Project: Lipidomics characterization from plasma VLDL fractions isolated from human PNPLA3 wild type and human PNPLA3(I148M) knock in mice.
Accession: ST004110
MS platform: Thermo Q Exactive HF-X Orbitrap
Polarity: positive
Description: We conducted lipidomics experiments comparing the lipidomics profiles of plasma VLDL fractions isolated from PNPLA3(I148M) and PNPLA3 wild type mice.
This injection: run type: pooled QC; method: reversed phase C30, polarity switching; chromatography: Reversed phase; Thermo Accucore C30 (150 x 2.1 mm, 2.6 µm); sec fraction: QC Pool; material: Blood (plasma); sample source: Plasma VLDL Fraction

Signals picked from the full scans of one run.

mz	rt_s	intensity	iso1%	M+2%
806.7234	1231	6.5e5	-	-
359.1672	1231	5.8e5	-	-
733.7234	1231	4.5e5	-	-
717.6137	1231	4.4e5	-	-
974.8674	1231	4.3e5	-	-
813.8543	1231	4.0e5	-	-
239.0801	1231	4.0e5	-	-
619.6402	1231	3.4e5	-	-
644.4944	1231	3.1e5	-	-
213.1096	1232	4.4e5	-	-
350.2981	1232	4.3e5	-	-
841.8858	1232	3.2e5	-	-
253.2021	1233	4.5e5	-	-
353.1545	1233	4.5e5	-	-
730.6607	1233	3.3e5	-	-
567.4923	1233	3.0e5	-	-
289.1622	1233	2.9e5	-	-
250.1777	1234	1.0e6	-	-
559.5563	1234	9.9e5	-	-
680.5781	1234	4.7e5	-	-
659.6027	1234	3.2e5	-	-
517.5097	1234	2.9e5	-	-
743.6773	1234	2.9e5	-	-
990.8665	1234	2.9e5	-	-
226.1297	1234	2.3e5	-	-
863.7106	1235	5.6e5	77	-
814.7151	1235	3.5e5	-	-
266.1727	1236	3.3e5	-	-
268.1019	1236	3.3e5	-	-
622.6028	1236	3.2e5	-	-
849.6946	1237	3.3e5	-	-
1072.9427	1237	3.2e5	-	-
705.5909	1238	4.3e5	-	-
344.2276	1238	3.2e5	-	-
269.0644	1238	3.1e5	-	-
909.9775	1238	3.0e5	-	-
214.1298	1238	4.0e5	-	-
283.0800	1238	3.8e5	-	-
309.2279	1238	3.2e5	-	-
280.0964	1238	2.8e5	-	-
483.2717	1238	2.5e5	-	-
285.1307	1239	1.0e6	-	-
943.7175	1239	6.8e5	66	-
281.1219	1239	4.5e5	-	-
230.9424	1239	4.3e5	-	-
339.1388	1239	4.3e5	-	-
295.1876	1239	4.0e5	-	-
285.1669	1239	3.8e5	-	-
243.1450	1239	3.8e5	-	-
681.5953	1239	3.6e5	-	-
588.5910	1239	3.1e5	-	-
227.2117	1239	2.8e5	-	-
230.6913	1240	6.8e5	-	-
230.6985	1240	5.5e5	-	-
257.1242	1240	5.0e5	-	-
976.8179	1240	4.8e5	-	-
582.5641	1240	4.2e5	-	-
913.9383	1240	3.9e5	-	-
241.0954	1240	3.9e5	-	-
290.2336	1240	3.3e5	-	-
680.6734	1240	2.5e5	-	-
224.1874	1241	8.5e5	-	-
917.7006	1241	7.4e5	82	-
954.7584	1241	6.4e5	-	-
224.1943	1241	6.3e5	-	-
623.5030	1241	6.2e5	-	-
224.4384	1241	5.4e5	-	-
344.1760	1241	4.3e5	-	-
512.3008	1241	4.3e5	-	-
224.4450	1241	4.1e5	-	-
227.1000	1241	3.8e5	-	-
230.9489	1241	3.4e5	-	-
600.4682	1241	3.4e5	-	-
1012.0142	1241	3.0e5	-	-
882.7552	1242	1.1e6	60	-
380.3370	1242	9.3e5	-	-
367.3246	1242	7.1e5	-	-
1020.8437	1242	4.5e5	-	-
639.5825	1242	4.0e5	-	-
231.0933	1242	3.9e5	-	-
766.7182	1242	3.9e5	-	-
551.2406	1242	3.8e5	-	-
390.2976	1242	3.3e5	-	-
758.7935	1242	3.1e5	-	-
392.3133	1243	4.8e5	-	-
229.1989	1243	4.5e5	-	-
726.6110	1243	4.1e5	-	-
509.4745	1243	4.1e5	-	-
774.7894	1243	4.0e5	-	-
643.6502	1243	4.0e5	-	-
294.1547	1243	3.5e5	-	-
534.5439	1243	3.3e5	-	-
722.7206	1243	2.9e5	-	-
536.5044	1243	2.6e5	-	-
638.6270	1244	5.7e5	-	-
306.2718	1244	4.8e5	-	-
1267.1609	1244	9.6e5	92	-
1272.1189	1244	6.9e5	-	-
474.3903	1244	5.9e5	-	-
960.8022	1244	5.7e5	-	-
937.0049	1244	4.9e5	-	-
744.6735	1244	4.6e5	-	-
633.6087	1244	3.9e5	-	-
231.1590	1244	3.6e5	-	-
271.2264	1244	3.5e5	-	-
786.8255	1244	3.3e5	-	-
259.1399	1244	3.3e5	-	-
255.0850	1244	2.7e5	-	-
867.6844	1245	9.0e5	84	-
211.6838	1245	8.7e5	-	-
211.6899	1245	8.4e5	-	-
547.4723	1245	7.4e5	-	-
891.7769	1245	5.6e5	-	-
211.9347	1245	5.6e5	-	-
1230.1694	1245	5.2e5	88	-
996.8007	1245	5.2e5	96	-
227.1753	1245	4.9e5	-	-
223.1916	1245	4.6e5	-	-
329.0048	1245	4.5e5	-	-
702.7314	1245	4.3e5	-	-
277.1405	1245	4.1e5	-	-
399.3080	1245	4.1e5	-	-
280.0963	1245	3.6e5	-	-
309.1301	1245	2.7e5	-	-
240.1703	1245	2.7e5	-	-
369.3509	1246	1.0e6	-	-
590.6065	1246	9.3e5	-	-
889.7992	1246	5.9e5	-	-
674.7003	1246	5.4e5	-	-
908.9731	1246	5.1e5	-	-
738.6042	1247	9.8e5	67	-
224.8376	1247	6.3e5	-	-
256.1753	1247	4.3e5	-	-
201.1596	1247	4.3e5	-	-
443.1830	1247	4.0e5	-	-
621.5981	1248	8.7e5	-	-
954.8117	1248	8.4e5	-	-
408.3681	1248	8.3e5	-	-
319.1723	1248	5.0e5	-	-
276.1065	1248	4.9e5	-	-
226.1912	1248	4.6e5	-	-
477.4775	1248	4.0e5	-	-
941.8247	1249	1.2e6	53	-
662.6649	1249	1.1e6	-	-
224.9489	1249	1.1e6	-	-
700.6066	1249	9.0e5	-	-
254.0939	1249	6.0e5	-	-
213.0981	1249	5.3e5	-	-
211.1802	1249	4.8e5	-	-
965.0375	1249	4.5e5	-	-
591.6078	1249	3.9e5	-	-
1754.5265	1250	9.1e5	45	-
965.8275	1250	7.9e5	85	-
999.8232	1250	6.4e5	-	-
694.6896	1250	4.5e5	-	-
336.3257	1250	4.3e5	-	-
227.1138	1251	1.1e6	-	-
881.7577	1251	9.3e5	-	-
991.7686	1251	7.9e5	-	-
913.7972	1251	7.6e5	-	-
213.1596	1251	6.7e5	-	-
730.7628	1251	5.9e5	-	-
237.0958	1251	5.8e5	-	-
288.2530	1251	5.4e5	-	-
301.4892	1251	4.8e5	-	-
732.7241	1251	4.7e5	-	-
283.1755	1251	4.7e5	-	-
637.6237	1251	4.6e5	-	-
319.2842	1251	4.4e5	-	-
224.1756	1251	4.2e5	-	-
209.1535	1251	3.9e5	-	-
1727.5068	1251	1.2e6	120	91
393.3201	1251	8.6e5	-	-
214.0895	1251	8.5e5	-	-
333.2996	1251	6.0e5	-	-
829.8484	1251	5.8e5	-	-
261.1313	1251	5.4e5	-	-
787.7833	1251	5.4e5	-	-
686.6576	1251	5.1e5	-	-
213.0868	1251	3.1e5	-	-
914.8160	1252	9.8e5	-	-
704.6918	1252	9.3e5	-	-
556.4419	1252	5.8e5	-	-
279.0931	1252	5.8e5	-	-
517.2562	1252	5.3e5	-	-
207.1238	1252	4.8e5	-	-
229.1989	1252	4.5e5	-	-
270.2425	1252	4.4e5	-	-
747.5230	1253	8.2e5	-	-
663.6406	1253	7.2e5	-	-
634.6337	1253	6.7e5	-	-
601.6031	1253	6.7e5	-	-
251.1114	1253	6.6e5	-	-
615.6187	1253	5.9e5	-	-
339.3450	1253	5.7e5	-	-
411.3508	1253	5.6e5	-	-
739.5735	1253	4.9e5	-	-
244.1655	1253	3.8e5	-	-
277.1406	1253	3.8e5	-	-
241.1657	1253	3.8e5	-	-
